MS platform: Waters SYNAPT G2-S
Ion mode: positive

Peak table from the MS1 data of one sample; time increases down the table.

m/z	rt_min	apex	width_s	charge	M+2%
357.2361	8.15	5.3e2	9	-	-
74.9366	8.15	2.0e2	28	-	-
108.9606	8.15	1.6e2	16	-	-
453.1682	8.18	3.1e2	19	-	-
321.1826	8.18	2.9e2	14	-	-
879.7282	8.18	2.4e2	31	-	-
178.1213	8.18	1.9e2	17	-	-
453.2086	8.18	1.8e2	29	-	-
209.1522	8.18	1.6e2	22	-	-
290.8593	8.18	1.1e2	19	-	-
71.9289	8.18	8.5e1	15	-	-
307.1883	8.22	2.1e2	25	-	-
101.9492	8.22	1.6e2	15	-	-
237.1833	8.22	1.4e2	9	-	-
899.7842	8.25	4.8e2	9	1	-
387.2686	8.25	4.8e2	9	-	-
269.0986	8.25	4.1e2	19	-	-
602.5222	8.25	3.4e2	15	-	-
507.2124	8.25	3.3e2	9	-	-
182.1894	8.25	2.0e2	19	-	-
577.5153	8.25	1.4e2	10	-	-
213.1063	8.25	1.4e2	11	-	-
458.2688	8.27	4.0e2	13	1	-
261.1052	8.27	3.1e2	9	-	-
313.2720	8.27	2.9e2	9	-	-
140.9967	8.27	2.1e2	18	-	-
171.0985	8.27	1.7e2	31	-	-
299.1802	8.29	7.5e2	6	-	-
112.9660	8.29	4.1e2	32	-	-
413.2628	8.29	2.7e2	35	-	-
307.1833	8.29	2.1e2	14	-	-
285.2031	8.29	2.0e2	9	-	-
199.1693	8.29	1.6e2	8	-	-
273.1648	8.31	4.9e2	32	-	-
341.1940	8.31	3.5e2	11	-	-
659.2805	8.31	2.9e2	7	-	-
689.2720	8.31	2.9e2	7	-	-
265.1779	8.31	1.3e2	8	-	-
354.2834	8.32	9.1e2	5	-	-
382.3134	8.32	8.5e2	5	-	-
